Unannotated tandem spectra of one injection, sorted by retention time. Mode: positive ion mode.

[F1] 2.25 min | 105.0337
103.0547	3
105.0338	100

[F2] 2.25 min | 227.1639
107.0858	20
109.1014	79
119.0856	13
121.0284	12
121.1012	20
123.0805	100
125.0961	28
127.1117	37
133.1011	34
135.0803	17
149.1322	21
151.1115	77
167.1429	13
173.1323	25
191.1428	30
205.0905	31
209.1181	12
209.1533	50

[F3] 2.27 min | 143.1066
101.0963	13
107.0858	45
120.0237	22
125.0961	100
143.1066	19

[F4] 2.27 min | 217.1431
101.0600	2
101.0964	2
107.0858	37
111.0444	4
125.0962	58
143.1065	6
155.0703	5
173.0804	6
193.9467	5
199.0636	2
217.1431	100

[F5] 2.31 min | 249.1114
107.0859	3
129.0699	5
131.0854	7
143.0850	3
157.0646	4
159.0802	17
161.0960	11
171.0797	3
183.0773	2
187.0750	18
189.0910	11
199.0755	3
204.0779	8
216.0774	3
227.1035	9
231.1007	8
231.1373	4
249.1117	100

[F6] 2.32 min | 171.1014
101.0964	6
107.0858	68
109.1013	2
111.0444	4
111.0808	10
117.0703	2
125.0961	100
135.0803	11
135.1164	4
143.1064	2
153.0910	6
160.0517	7
171.1000	5

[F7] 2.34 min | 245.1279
107.0858	3
120.0809	100
125.0962	13
154.0735	12
171.1016	3
172.1119	5
189.1118	8
217.1333	17
227.1272	4
245.1279	84

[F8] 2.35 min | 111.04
111.0444	45
111.0806	100

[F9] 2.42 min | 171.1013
101.0965	6
107.0858	70
109.0649	4
111.0444	5
111.0807	10
125.0961	100
135.0805	11
139.0387	5
153.0909	6
171.1000	4

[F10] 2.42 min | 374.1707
103.0545	3
120.0809	100
131.0492	3
149.0595	3
166.0861	49
181.0969	98
209.0918	44
263.1384	6

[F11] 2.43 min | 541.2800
151.0390	3
181.0480	2
185.0417	1
267.0842	1
329.0843	5
397.1478	1
479.1885	5
481.1651	2
523.2722	50
541.2808	100

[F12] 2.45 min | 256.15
105.0337	25
106.0373	4
143.0359	5
149.0230	4
149.0596	13
150.0266	6
163.0281	13
182.0962	56
183.0779	5
193.0496	4
194.0530	26
210.0912	39
221.1166	3
227.1040	4
228.1016	100
233.0695	4
238.1441	5
245.0693	5

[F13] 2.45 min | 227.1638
107.0858	13
109.1014	100
121.1012	14
123.0805	37
123.1168	6
125.0961	16
127.0754	8
127.1117	29
133.1012	17
135.0802	6
137.0960	6
149.1324	18
151.1116	58
167.1428	9
169.1222	11
173.1322	13
191.1428	18
209.1534	35

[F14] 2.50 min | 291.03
105.0337	26
114.1027	3
116.9662	6
127.1119	3
128.1149	3
131.1293	6
139.0389	3
149.0596	3
157.1084	3
202.9818	3
210.1566	6
220.9920	36
228.1672	4
247.0076	100
261.0234	9
268.0544	5
273.0232	46
291.0340	52

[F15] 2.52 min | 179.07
105.0338	38
105.0702	12
115.0543	2
116.9633	3
119.0493	26
119.0855	4
123.0441	4
133.0647	20
133.1012	7
137.0597	3
146.0359	5
147.0439	100
151.0753	2
151.1115	3
161.0595	64
161.0955	4
179.0701	83

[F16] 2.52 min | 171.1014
101.0964	7
107.0858	73
111.0441	2
111.0806	8
117.0701	2
125.0962	100
135.0804	12
153.0908	4
153.1271	2

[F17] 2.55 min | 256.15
105.0337	29
106.0371	4
143.0356	10
149.0592	9
163.0271	16
165.0693	4
168.0803	4
171.0488	3
182.0962	84
196.1107	3
197.0120	3
210.0913	46
221.1156	3
227.0596	3
228.1016	100
228.1242	4
238.1441	4
245.0694	16

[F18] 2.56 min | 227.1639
107.0857	12
109.1014	100
119.0855	7
121.1013	10
123.0805	40
125.0961	32
127.0755	8
127.1117	31
133.1011	18
135.0804	7
149.1324	19
151.1116	62
153.0910	7
167.1430	10
169.1218	12
173.1323	17
191.1428	23
209.1532	41

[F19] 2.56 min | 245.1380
107.0858	19
109.1014	4
111.0806	3
116.9663	3
121.1013	2
125.0962	100
135.0804	9
143.1065	5
153.0910	7
171.1013	20
189.1119	65
199.0443	5
227.0589	4
227.1275	22
245.1380	38

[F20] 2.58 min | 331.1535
119.0492	10
137.0596	62
149.0597	17
151.0752	100
157.0647	13
161.0597	8
163.0752	30
189.0908	38
195.0800	16
209.1168	8
221.0958	8
223.0750	13
227.1063	48
253.0856	20
253.1220	26
255.1013	42
285.1116	27
287.1273	20

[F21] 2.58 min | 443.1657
105.0337	12
116.0706	5
129.1022	3
149.0596	34
187.0079	5
197.1283	4
215.1394	3
233.0781	100
247.0075	12
273.0232	44
291.0337	47
339.0894	4

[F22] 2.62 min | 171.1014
101.0965	7
107.0858	57
109.0649	4
111.0805	9
117.0701	4
125.0962	100
135.0801	10
153.0905	4
171.1002	2

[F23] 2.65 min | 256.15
105.0338	66
106.0372	6
143.0357	25
145.0172	7
149.0596	13
152.0412	7
163.0276	37
165.0696	8
171.0486	7
181.0380	6
182.0963	73
197.0122	7
210.0912	37
221.1178	5
227.0578	9
228.1015	100
238.1443	5
245.0691	28

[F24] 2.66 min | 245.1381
107.0857	17
109.1013	3
111.0806	2
125.0961	100
135.0803	9
143.1065	5
153.0908	8
171.1013	27
189.1119	58
227.1273	26
245.1379	37

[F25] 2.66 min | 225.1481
107.0858	4
109.0649	3
119.0857	3
121.0649	3
121.1014	2
123.0804	2
127.0753	5
135.0802	3
137.0960	23
147.0802	3
147.1166	5
149.0960	14
165.1272	7
189.1272	11
207.1377	100
225.1461	17

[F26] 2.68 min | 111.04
111.0444	29
111.0807	100
111.1077	4

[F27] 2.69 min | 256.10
105.0338	54
106.0372	4
143.0357	25
145.0168	5
149.0597	9
152.0410	11
163.0276	29
165.0693	4
171.0486	4
181.0380	7
182.0962	72
197.0120	5
210.0912	39
221.1174	2
227.0581	9
228.1015	100
238.1439	5
245.0693	22

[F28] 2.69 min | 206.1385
107.0860	9
125.0962	64
135.0804	2
141.9779	9
143.1066	7
153.0907	5
158.9961	2
171.1012	31
189.1119	100

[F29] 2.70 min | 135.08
105.0701	8
107.0494	8
107.0858	100
115.0542	4
117.0700	13
119.0856	3
135.0804	87

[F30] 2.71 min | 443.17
105.0337	17
149.0596	63
187.0077	11
220.9922	3
233.0780	100
233.1156	3
247.0075	22
273.0231	81
273.0717	2
291.0336	83
295.1014	6
303.0683	4
339.0910	6

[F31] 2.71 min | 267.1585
101.0599	6
111.0809	6
121.1014	8
123.0806	13
125.0597	11
125.0962	6
139.0751	6
141.0908	7
149.0959	15
163.1113	8
167.1066	16
189.1272	15
191.1065	22
207.1376	18
209.1170	100
231.1377	14
249.1481	35
267.1568	41

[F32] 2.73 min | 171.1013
101.0966	7
105.0702	3
107.0858	69
109.0651	3
111.0806	7
117.0702	3
125.0962	100
135.0803	11
153.0910	2

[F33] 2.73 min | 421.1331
107.0859	5
109.1014	5
125.0961	13
149.0592	3
189.1121	8
233.0757	24
251.0387	8
251.0872	5
269.0495	36
275.0753	6
279.0700	8
293.0857	31
323.1115	27
341.1222	47
359.1328	100
377.1434	70
383.1640	37
403.1216	10

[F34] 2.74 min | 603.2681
227.0580	11
245.0693	86
263.0798	56
397.1540	3
415.1633	100

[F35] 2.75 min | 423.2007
107.0495	4
131.0492	6
133.0647	4
137.0598	2
145.0646	2
149.0596	5
151.0752	3
161.0595	9
163.0751	16
167.0701	100
179.0699	2
181.0858	6
187.0748	3
193.0857	20
201.0907	3
219.1012	3
233.1168	3
237.1120	3

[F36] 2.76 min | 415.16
105.0337	4
133.0860	6
169.0491	3
197.0108	3
227.0585	17
245.0693	100
247.0074	3
261.0412	10
263.0798	68
267.0537	3
273.0239	3
291.0338	3
415.1661	7

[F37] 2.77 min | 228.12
105.0338	29
122.0319	2
122.1045	2
146.1045	2
149.0596	100
164.1150	3
182.0964	17
223.0749	6

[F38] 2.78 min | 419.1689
107.0493	6
145.0646	7
167.0701	43
173.0595	37
187.0751	8
190.0624	7
203.0700	6
205.0858	44
217.0856	39
247.0961	14
291.1005	8
315.0859	43
323.1275	8
330.1093	100
343.1174	13
351.1227	11
368.1243	6
383.1483	14

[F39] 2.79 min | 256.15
105.0337	6
106.0372	3
149.0600	6
165.0693	6
180.0800	4
182.0963	73
197.1171	7
210.0912	41
221.1167	3
228.1015	100

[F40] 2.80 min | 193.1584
105.0701	24
107.0857	33
109.0649	11
109.1014	52
119.0857	48
121.1012	23
123.0804	23
133.0649	19
133.1011	48
135.1167	100
137.0961	22
147.1167	11
149.1322	14
151.1114	13
151.1475	11
161.0594	31
175.1478	60
193.1585	90

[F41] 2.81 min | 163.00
100.9913	6
105.0338	9
116.9663	30
119.0017	10
131.0491	2
137.0119	3
139.9820	100
145.0170	3
145.0645	2

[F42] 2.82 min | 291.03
105.0337	28
105.0698	2
116.9663	6
149.0593	4
187.0080	2
202.9811	3
204.9975	2
220.9920	40
247.0076	100
261.0231	10
273.0231	50
291.0338	54

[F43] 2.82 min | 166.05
100.9913	7
105.0338	100
106.0371	6
119.0017	12
120.0810	3
137.0121	3
142.9666	2
142.9786	4
145.0171	12
163.0276	59

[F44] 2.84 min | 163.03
100.9913	10
105.0338	11
116.9663	30
119.0017	15
131.0491	3
137.0120	4
139.9820	100
145.0173	4
145.0645	3
163.0275	19

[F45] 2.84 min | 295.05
107.0857	5
109.0649	3
119.0854	3
123.0806	3
125.0960	4
135.0802	4
149.0964	3
153.0911	3
159.1166	4
160.9904	3
179.0013	22
197.0119	100
209.1173	3
215.0223	34
249.0434	3
267.0535	51
285.0640	16
295.0479	6

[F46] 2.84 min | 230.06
100.9913	3
105.0338	100
106.0372	2
119.0014	2
145.0170	9
149.0596	16
160.9906	3
163.0276	27
179.0013	18
181.0382	5
197.0119	33
207.0536	14
215.0224	9
225.0640	2

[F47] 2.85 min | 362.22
102.0679	40
111.0731	5
124.0808	15
131.0702	4
133.0859	100
146.0936	5
149.0598	9
150.0631	6
177.1121	17
239.1481	3

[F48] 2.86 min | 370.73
102.0679	36
105.0337	8
111.0734	4
117.0913	3
124.0807	19
131.0700	3
133.0859	100
134.0889	2
146.0936	5
151.0965	2
177.1119	19
179.0330	3
238.9990	4
239.1481	2
265.0155	3
268.9775	2
283.0265	6
285.0088	13

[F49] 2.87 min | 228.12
105.0338	30
121.1015	3
122.1046	10
136.1202	7
140.1148	4
149.0596	100
164.1151	8
175.1118	4
182.0963	41
195.0805	4
205.0652	8
223.0753	30

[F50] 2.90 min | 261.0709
116.9663	18
120.0809	7
123.1168	2
139.9819	18
149.0231	4
197.0272	3
215.0390	39
238.0549	100

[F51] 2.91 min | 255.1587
105.0338	20
107.0857	8
109.0651	6
119.0855	7
121.0284	20
123.0804	11
133.1011	7
139.0757	9
141.0909	27
149.0596	65
151.0747	10
169.0858	100
179.0704	13
191.1430	8
209.1535	12
219.1375	12
237.1479	7
255.1576	8

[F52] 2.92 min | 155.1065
107.0857	4
109.0651	3
109.1014	100
111.0807	12
113.0602	4
113.9639	17
119.0855	12
127.1117	7
131.9741	4
137.0959	18
140.0466	4
155.1065	16

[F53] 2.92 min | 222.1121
106.0653	2
107.0858	2
108.0447	3
110.0603	17
113.0599	5
120.0808	2
131.0854	3
133.0886	4
134.0965	2
138.0549	42
148.1119	100
162.0909	4
166.0497	3
176.1068	28
194.1174	36
204.1019	2
217.0738	2
222.1123	7

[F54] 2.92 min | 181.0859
105.0338	100
107.0859	3
110.0365	2
111.0807	2
121.0649	3
121.1014	7
123.0441	37
125.0598	3
135.0804	6
135.1167	4
139.9821	4
142.0263	2
153.0547	2
163.0753	8
163.1115	4
171.0651	8
181.0851	9

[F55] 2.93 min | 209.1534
107.0858	49
109.1014	84
111.0807	39
121.0649	42
121.1013	40
123.0805	100
127.0753	30
133.1011	85
135.0804	35
135.1167	40
145.1011	34
149.0596	62
151.1117	76
153.0909	89
163.1115	40
173.1323	50
191.1427	45
209.1532	49

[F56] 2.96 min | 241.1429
107.0858	42
109.1011	36
121.1012	44
123.0806	50
123.1168	83
125.0961	100
137.0959	85
159.1166	38
163.1114	34
177.1271	39
181.0494	37
187.1112	40
194.9433	76
205.1221	78
217.9592	49
223.1330	59
223.1691	40
241.1422	78

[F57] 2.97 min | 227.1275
107.0858	28
109.1015	28
111.0442	54
111.0806	19
121.0285	70
121.1012	40
123.0806	26
133.1014	19
135.1167	62
145.1011	33
153.1272	45
163.1116	100
165.0547	20
181.1221	60
191.1063	25
209.1173	23
209.1531	22
227.1274	54

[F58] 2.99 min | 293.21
101.0601	65
105.0702	70
107.0857	100
109.0648	70
119.0857	86
123.0806	98
125.0961	86
127.1116	85
133.1012	79
135.0802	65
135.1167	72
147.1165	86
149.0958	76
151.1116	73
153.0907	63
159.1164	64
162.0912	72
275.2005	84

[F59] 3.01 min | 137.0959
105.0093	1
107.0497	1
107.0858	2
109.0651	10
109.1014	41
117.0701	1
119.0492	1
119.0856	33
122.0363	2
137.0960	100

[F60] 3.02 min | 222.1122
108.0811	2
110.0602	45
113.0599	15
120.0809	3
138.0548	100
148.1119	37
176.1066	7
194.1173	93
204.1017	3
222.1119	9

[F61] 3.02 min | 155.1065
101.0599	7
107.0856	3
109.0652	4
109.1014	100
111.0808	4
113.0599	14
113.0962	3
113.9638	29
119.0856	30
127.1118	19
131.9745	6
137.0959	44
137.1325	3
155.1064	27

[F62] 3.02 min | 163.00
105.0338	10
116.9663	25
139.9820	100
145.0647	2

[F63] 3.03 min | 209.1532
107.0858	46
109.0650	28
109.1014	99
111.0806	39
121.1012	39
127.0754	33
133.1011	81
135.1166	34
139.1116	39
145.1009	28
149.0596	34
151.1116	45
153.0908	100
163.1114	35
173.1321	37
177.0542	31
191.1427	33
209.1532	47

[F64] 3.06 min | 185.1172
101.0602	5
105.0705	4
107.0858	15
109.1012	4
111.0444	2
111.0805	2
111.1171	13
121.1013	100
125.0597	7
125.0962	5
131.0856	9
139.1117	49
149.0961	9
153.0547	7
167.1064	9
167.1429	5
185.1157	14

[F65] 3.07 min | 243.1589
105.0700	32
107.0858	50
109.0651	46
109.1014	39
119.0859	24
121.1011	35
123.0807	46
123.1171	69
131.0853	28
133.1012	100
135.0804	28
139.1119	50
151.1120	21
165.1273	49
173.1325	77
191.1428	39
207.1381	33
209.1541	46

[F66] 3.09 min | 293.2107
101.0600	52
105.0701	56
107.0858	78
109.1014	53
119.0859	51
123.0807	100
125.0959	66
127.1118	65
133.1012	54
135.0805	49
147.1169	66
149.0961	69
151.1116	75
165.1272	50
177.1274	46
247.0854	51
275.2000	79
293.2100	58

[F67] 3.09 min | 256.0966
130.0501	2
165.0697	6
180.0807	3
182.0964	66
210.0912	38
228.1016	100

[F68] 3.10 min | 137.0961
107.0859	2
109.0651	11
109.1014	48
117.0700	4
119.0492	1
119.0857	30
122.0366	1
122.0723	1
137.0960	100

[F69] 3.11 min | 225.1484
105.0702	17
107.0858	33
109.0649	32
119.0492	34
119.0854	20
121.1012	17
123.0806	43
123.1169	60
133.1013	33
140.0829	18
147.1167	16
149.0958	25
155.1065	100
161.0961	16
163.0752	21
165.1271	15
207.1377	63
225.1478	98

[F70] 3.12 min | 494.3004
102.0680	32
111.0732	4
113.0598	2
117.0705	2
117.0912	3
124.0808	19
131.0709	7
133.0860	100
134.0895	2
146.0938	4
177.1123	15
184.0737	8
314.2205	3
332.2803	3

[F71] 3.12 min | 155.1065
101.0600	6
107.0858	3
109.0652	4
109.1014	100
111.0806	2
113.0599	12
113.9639	16
119.0856	25
127.1117	18
131.9741	2
137.0960	33
155.1066	26

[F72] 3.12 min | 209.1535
107.0857	48
109.1014	35
119.0856	23
121.0647	22
121.1012	42
123.1170	37
133.1012	50
135.1168	34
139.1116	100
145.1010	35
149.0598	32
151.1117	40
153.0907	38
163.1115	36
163.1481	23
173.1323	30
191.1427	34
209.1533	80

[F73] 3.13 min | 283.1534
107.0494	71
107.0858	21
109.0651	9
109.1013	8
119.0854	12
121.0648	7
121.1014	17
133.1010	9
135.1167	58
145.1012	34
149.0231	39
163.1116	100
181.1222	21
207.0651	17
227.1274	85
265.0544	7
265.1414	13
283.1506	36

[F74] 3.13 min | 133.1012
103.0545	2
105.0702	76
115.0542	2
117.0700	2
118.0776	2
131.0856	7
133.1011	100

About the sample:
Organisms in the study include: Homo sapiens, Felis catus
Instrument: qExactive
Method: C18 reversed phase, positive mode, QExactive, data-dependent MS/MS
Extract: 70% methanol swab extract
Title: Fermentation Festival Samples GNPS
Accession: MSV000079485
